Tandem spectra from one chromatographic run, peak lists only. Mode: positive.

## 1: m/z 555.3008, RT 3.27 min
555.2995 (int. 100)

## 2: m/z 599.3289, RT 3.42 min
599.3277 (int. 100)

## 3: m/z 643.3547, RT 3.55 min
643.3511 (int. 100)

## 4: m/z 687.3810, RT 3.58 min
687.3793 (int. 100)

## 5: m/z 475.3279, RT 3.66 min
473.2591 (int. 3)
475.3247 (int. 100)

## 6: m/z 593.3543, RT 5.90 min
365.2638 (int. 4)
593.3517 (int. 100)

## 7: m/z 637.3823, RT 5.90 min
240.2318 (int. 5)
365.2771 (int. 9)
637.3758 (int. 100)

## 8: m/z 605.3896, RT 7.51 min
399.1830 (int. 2)
405.2169 (int. 2)
605.3890 (int. 100)

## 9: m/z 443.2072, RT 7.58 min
142.9385 (int. 21)
195.0621 (int. 6)
363.2480 (int. 10)
365.1415 (int. 5)
370.1962 (int. 4)
401.1618 (int. 5)
437.1870 (int. 4)
443.2058 (int. 100)

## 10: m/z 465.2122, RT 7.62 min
365.1438 (int. 19)
366.1478 (int. 7)
383.1569 (int. 12)
385.2920 (int. 100)
386.2925 (int. 26)
401.1683 (int. 16)
402.1733 (int. 8)
419.1762 (int. 29)
420.1828 (int. 8)
437.1851 (int. 20)

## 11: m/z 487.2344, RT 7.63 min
142.9366 (int. 14)
365.1440 (int. 34)
367.2826 (int. 11)
383.1541 (int. 34)
401.1624 (int. 29)
419.1743 (int. 56)
420.1813 (int. 18)
421.1696 (int. 7)
437.1882 (int. 25)
487.2291 (int. 100)

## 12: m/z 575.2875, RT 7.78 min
455.3304 (int. 10)
456.3370 (int. 5)
495.3173 (int. 6)
575.2844 (int. 100)

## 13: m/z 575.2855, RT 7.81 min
455.3369 (int. 6)
456.3531 (int. 5)
495.3319 (int. 4)
496.3344 (int. 3)
575.2844 (int. 100)

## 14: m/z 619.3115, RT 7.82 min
265.1044 (int. 2)
499.3607 (int. 11)
619.3101 (int. 100)

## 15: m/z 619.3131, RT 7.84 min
499.3628 (int. 9)
500.3636 (int. 2)
540.3615 (int. 1)
619.3126 (int. 100)

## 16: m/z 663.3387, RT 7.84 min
543.3880 (int. 7)
544.3996 (int. 3)
663.3363 (int. 100)

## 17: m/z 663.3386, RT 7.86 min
543.3878 (int. 11)
544.3962 (int. 3)
663.3364 (int. 100)

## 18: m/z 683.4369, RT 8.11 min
597.3193 (int. 3)
683.4318 (int. 100)

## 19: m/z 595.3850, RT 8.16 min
509.2851 (int. 3)
595.3806 (int. 100)

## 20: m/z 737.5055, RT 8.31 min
383.1844 (int. 1)
737.5023 (int. 100)

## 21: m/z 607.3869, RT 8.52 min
133.0860 (int. 5)
144.0743 (int. 5)
166.0885 (int. 6)
177.1145 (int. 7)
221.1360 (int. 5)
333.1817 (int. 6)
377.2118 (int. 4)
605.4211 (int. 21)
607.3841 (int. 100)

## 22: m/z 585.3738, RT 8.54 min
133.0834 (int. 3)
144.0707 (int. 2)
166.0905 (int. 2)
255.2284 (int. 3)
333.1926 (int. 2)
421.2393 (int. 2)
582.3568 (int. 2)
582.8654 (int. 2)
583.3665 (int. 3)
585.3707 (int. 100)

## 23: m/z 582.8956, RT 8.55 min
144.0777 (int. 100)
177.1096 (int. 78)
333.1828 (int. 82)
377.2169 (int. 74)

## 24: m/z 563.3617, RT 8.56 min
133.0846 (int. 2)
144.0764 (int. 2)
289.1631 (int. 2)
333.1832 (int. 3)
377.2091 (int. 2)
427.2054 (int. 4)
560.8477 (int. 4)
561.3983 (int. 12)
563.3587 (int. 100)

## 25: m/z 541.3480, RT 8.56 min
133.0837 (int. 2)
144.0739 (int. 2)
166.0866 (int. 2)
177.1120 (int. 3)
265.1643 (int. 2)
333.1899 (int. 4)
377.2224 (int. 3)
525.2875 (int. 1)
538.8325 (int. 3)
541.3451 (int. 100)

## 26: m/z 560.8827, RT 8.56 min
122.0602 (int. 37)
133.0868 (int. 72)
144.0762 (int. 56)
166.0888 (int. 70)
177.1134 (int. 77)
333.1903 (int. 50)
427.2058 (int. 100)

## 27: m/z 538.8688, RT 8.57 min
133.0870 (int. 100)
144.0759 (int. 41)
177.1127 (int. 89)
178.1100 (int. 39)
277.1003 (int. 39)
289.1667 (int. 37)
331.1687 (int. 33)
333.1931 (int. 34)
375.1884 (int. 37)
377.2105 (int. 68)

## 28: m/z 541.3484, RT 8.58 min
133.0851 (int. 4)
144.0748 (int. 3)
166.0891 (int. 3)
177.1136 (int. 3)
221.1390 (int. 2)
283.2581 (int. 2)
340.3240 (int. 2)
538.3428 (int. 2)
538.8411 (int. 2)
541.3459 (int. 100)

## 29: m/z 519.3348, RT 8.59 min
133.0841 (int. 2)
144.0776 (int. 2)
166.0886 (int. 2)
177.1118 (int. 3)
333.1906 (int. 2)
359.2031 (int. 2)
516.3254 (int. 3)
516.8263 (int. 3)
517.3715 (int. 9)
519.3323 (int. 100)

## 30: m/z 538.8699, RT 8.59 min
133.0840 (int. 65)
144.0753 (int. 59)
166.0894 (int. 57)
177.1107 (int. 93)
188.1052 (int. 40)
221.1403 (int. 32)
333.1915 (int. 100)
340.3206 (int. 62)
377.2156 (int. 41)
427.2101 (int. 43)

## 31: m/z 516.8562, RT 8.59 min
133.0856 (int. 100)
144.0762 (int. 33)
166.0880 (int. 44)
177.1113 (int. 73)
289.1587 (int. 39)
333.1880 (int. 40)
334.1904 (int. 15)
377.2167 (int. 27)
399.2748 (int. 14)
419.2240 (int. 25)

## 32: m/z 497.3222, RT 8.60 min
102.0674 (int. 2)
133.0847 (int. 7)
144.0765 (int. 5)
177.1132 (int. 2)
494.3100 (int. 6)
494.8142 (int. 6)
495.8167 (int. 2)
497.3186 (int. 100)

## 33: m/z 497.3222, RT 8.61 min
133.0847 (int. 2)
144.0725 (int. 3)
177.1099 (int. 2)
333.1882 (int. 3)
377.2150 (int. 2)
494.3122 (int. 5)
494.8037 (int. 4)
495.3081 (int. 2)
495.8071 (int. 2)
497.3191 (int. 100)

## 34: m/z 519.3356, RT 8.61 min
133.0840 (int. 3)
144.0733 (int. 3)
188.1014 (int. 3)
289.1645 (int. 3)
331.1740 (int. 3)
333.1922 (int. 3)
516.3242 (int. 4)
516.8210 (int. 4)
517.3632 (int. 11)
519.3315 (int. 100)

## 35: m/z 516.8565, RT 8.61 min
133.0847 (int. 100)
144.0774 (int. 37)
166.0877 (int. 34)
177.1100 (int. 58)
221.1372 (int. 28)
222.1446 (int. 25)
289.1595 (int. 32)
333.1864 (int. 55)
377.2111 (int. 33)
399.2713 (int. 25)

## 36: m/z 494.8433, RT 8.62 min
133.0850 (int. 68)
144.0768 (int. 42)
166.0888 (int. 77)
177.1124 (int. 92)
221.1380 (int. 48)
333.1826 (int. 100)
377.2119 (int. 70)
378.2155 (int. 35)
427.2058 (int. 42)
481.2597 (int. 40)

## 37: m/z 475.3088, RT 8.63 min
133.0847 (int. 2)
177.1112 (int. 3)
189.0433 (int. 2)
289.1577 (int. 2)
333.1839 (int. 3)
377.2132 (int. 3)
472.2961 (int. 5)
472.7970 (int. 3)
473.3413 (int. 5)
475.3047 (int. 100)

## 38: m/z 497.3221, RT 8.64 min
133.0832 (int. 4)
144.0783 (int. 3)
177.1101 (int. 2)
289.1578 (int. 2)
333.1878 (int. 3)
377.2160 (int. 3)
494.3095 (int. 3)
494.8109 (int. 3)
495.3138 (int. 2)
497.3178 (int. 100)

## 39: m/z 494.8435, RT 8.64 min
133.0841 (int. 79)
144.0738 (int. 75)
166.0936 (int. 44)
177.1113 (int. 95)
207.0514 (int. 64)
233.0671 (int. 61)
251.0874 (int. 40)
333.1876 (int. 100)
375.1990 (int. 43)
481.2577 (int. 66)

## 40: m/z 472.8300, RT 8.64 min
133.0845 (int. 100)
144.0743 (int. 99)
177.1106 (int. 77)
233.0726 (int. 44)
289.1615 (int. 54)
333.1855 (int. 43)
334.1944 (int. 32)
377.2158 (int. 78)
413.2845 (int. 33)
419.2214 (int. 41)

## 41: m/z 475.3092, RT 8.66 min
133.0878 (int. 3)
144.0734 (int. 3)
177.1120 (int. 3)
277.0936 (int. 3)
289.1639 (int. 2)
333.1861 (int. 5)
472.2979 (int. 7)
472.7965 (int. 6)
473.3439 (int. 7)
475.3071 (int. 100)

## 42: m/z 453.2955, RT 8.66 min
133.0883 (int. 2)
166.0886 (int. 2)
177.1125 (int. 3)
234.0740 (int. 2)
289.1592 (int. 3)
333.1891 (int. 2)
450.2781 (int. 3)
450.7878 (int. 8)
451.2778 (int. 2)
453.2933 (int. 100)

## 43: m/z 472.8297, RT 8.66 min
133.0832 (int. 39)
142.9398 (int. 26)
144.0747 (int. 29)
166.0914 (int. 27)
177.1129 (int. 35)
233.0671 (int. 19)
333.1896 (int. 16)
377.2212 (int. 20)
437.2394 (int. 16)
471.2361 (int. 100)

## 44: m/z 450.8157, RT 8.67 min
133.0857 (int. 28)
144.0756 (int. 11)
177.1143 (int. 12)
189.0408 (int. 17)
233.0721 (int. 11)
289.1579 (int. 9)
333.1845 (int. 14)
369.2971 (int. 100)
370.3037 (int. 27)
377.2156 (int. 16)

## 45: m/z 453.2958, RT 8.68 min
133.0868 (int. 6)
144.0745 (int. 4)
177.1108 (int. 3)
233.0721 (int. 3)
369.2950 (int. 4)
370.3006 (int. 3)
413.2817 (int. 4)
450.7881 (int. 9)
451.2917 (int. 3)
453.2924 (int. 100)

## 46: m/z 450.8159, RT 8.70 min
133.0854 (int. 7)
177.1122 (int. 6)
233.0719 (int. 8)
369.2952 (int. 100)
370.2989 (int. 31)

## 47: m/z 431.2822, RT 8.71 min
145.0181 (int. 3)
251.0830 (int. 3)
311.2943 (int. 100)
312.2990 (int. 31)
313.2973 (int. 6)
428.2769 (int. 3)
428.7688 (int. 16)
429.2661 (int. 3)
429.3172 (int. 7)
431.2785 (int. 48)

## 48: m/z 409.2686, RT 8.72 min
406.2552 (int. 65)
406.7580 (int. 100)
407.2621 (int. 30)
407.7622 (int. 27)
409.2685 (int. 96)

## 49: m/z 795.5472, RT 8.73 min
795.5457 (int. 100)

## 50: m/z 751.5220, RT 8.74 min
133.0843 (int. 1)
748.5839 (int. 1)
751.5217 (int. 100)

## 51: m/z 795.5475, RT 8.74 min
795.5449 (int. 100)

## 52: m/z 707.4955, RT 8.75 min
707.4935 (int. 100)

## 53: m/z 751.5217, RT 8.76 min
750.4880 (int. 1)
751.3969 (int. 1)
751.5192 (int. 100)

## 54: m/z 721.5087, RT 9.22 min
721.5059 (int. 100)

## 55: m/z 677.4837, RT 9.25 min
133.0833 (int. 1)
677.4807 (int. 100)

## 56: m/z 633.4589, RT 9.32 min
633.4537 (int. 100)

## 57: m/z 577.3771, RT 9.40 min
144.0749 (int. 5)
166.0860 (int. 6)
221.1379 (int. 3)
525.2850 (int. 3)
574.3936 (int. 5)
575.4031 (int. 10)
577.3727 (int. 100)

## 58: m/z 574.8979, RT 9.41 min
133.0845 (int. 13)
144.0799 (int. 11)
166.0885 (int. 10)
177.1141 (int. 9)
573.3942 (int. 100)

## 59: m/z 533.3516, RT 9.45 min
133.0874 (int. 5)
177.1099 (int. 5)
221.1372 (int. 3)
333.1857 (int. 4)
377.2138 (int. 3)
481.2826 (int. 3)
525.2819 (int. 4)
531.3450 (int. 3)
531.3871 (int. 4)
533.3489 (int. 100)

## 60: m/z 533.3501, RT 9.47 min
133.0846 (int. 5)
144.0787 (int. 7)
333.1937 (int. 5)
334.1952 (int. 4)
481.2580 (int. 4)
530.3715 (int. 4)
530.8394 (int. 4)
531.3858 (int. 6)
533.3494 (int. 100)

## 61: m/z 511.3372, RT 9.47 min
133.0836 (int. 4)
144.0753 (int. 4)
333.1908 (int. 5)
508.3216 (int. 4)
508.8320 (int. 5)
511.3368 (int. 100)

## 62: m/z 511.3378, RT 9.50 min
133.0850 (int. 7)
144.0748 (int. 7)
369.3002 (int. 3)
377.2096 (int. 3)
399.2660 (int. 3)
435.2123 (int. 3)
508.3439 (int. 3)
508.8276 (int. 4)
511.3352 (int. 100)

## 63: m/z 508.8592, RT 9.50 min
102.0671 (int. 44)
133.0852 (int. 49)
144.0766 (int. 100)
166.0882 (int. 45)
177.1143 (int. 47)

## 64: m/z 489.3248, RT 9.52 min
144.0760 (int. 4)
166.0902 (int. 7)
177.1111 (int. 3)
333.1912 (int. 3)
377.2114 (int. 4)
441.3260 (int. 3)
481.2619 (int. 4)
486.3142 (int. 4)
486.8164 (int. 3)
489.3221 (int. 100)

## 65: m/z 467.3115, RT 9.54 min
133.0846 (int. 3)
144.0766 (int. 3)
377.2130 (int. 3)
464.2963 (int. 3)
464.8006 (int. 3)
465.3055 (int. 4)
467.3098 (int. 100)

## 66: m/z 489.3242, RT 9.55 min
133.0874 (int. 5)
144.0756 (int. 5)
177.1136 (int. 5)
481.2638 (int. 8)
486.3156 (int. 5)
486.8123 (int. 5)
489.3220 (int. 100)

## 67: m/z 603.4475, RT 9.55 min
600.4067 (int. 2)
603.4439 (int. 100)

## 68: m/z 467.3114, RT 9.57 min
419.2418 (int. 5)
464.7928 (int. 7)
465.3036 (int. 8)
467.3082 (int. 100)

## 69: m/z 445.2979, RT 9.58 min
277.0972 (int. 14)
442.2780 (int. 13)
442.7869 (int. 21)
443.3356 (int. 12)
445.2961 (int. 100)

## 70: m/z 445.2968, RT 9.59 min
442.2921 (int. 13)
442.7822 (int. 13)
445.2956 (int. 100)

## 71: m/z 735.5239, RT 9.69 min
735.5223 (int. 100)

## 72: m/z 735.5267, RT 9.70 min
735.5170 (int. 100)

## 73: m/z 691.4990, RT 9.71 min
133.0871 (int. 1)
691.4926 (int. 100)

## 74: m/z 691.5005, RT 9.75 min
133.0879 (int. 1)
691.4982 (int. 100)

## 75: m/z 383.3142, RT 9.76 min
350.3781 (int. 4)
368.3885 (int. 16)
383.3121 (int. 100)

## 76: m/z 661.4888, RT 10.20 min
661.4856 (int. 100)
661.6050 (int. 3)

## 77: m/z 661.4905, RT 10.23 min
661.4860 (int. 100)

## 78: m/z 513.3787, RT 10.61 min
513.3745 (int. 100)

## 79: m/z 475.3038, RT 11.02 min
355.2814 (int. 100)
356.2830 (int. 20)
475.3034 (int. 6)

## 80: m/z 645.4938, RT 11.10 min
643.4762 (int. 1)
645.4904 (int. 100)

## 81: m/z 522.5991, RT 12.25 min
298.3531 (int. 5)
522.6010 (int. 100)

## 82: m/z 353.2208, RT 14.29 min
124.0857 (int. 21)
148.0865 (int. 77)
149.0911 (int. 7)
189.1087 (int. 4)
230.1386 (int. 100)
231.1413 (int. 15)
254.1337 (int. 7)
271.1685 (int. 5)

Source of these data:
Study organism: Homo sapiens
Acquired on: maXis
Sample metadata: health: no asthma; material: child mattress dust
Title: Mattress Dust
Accession: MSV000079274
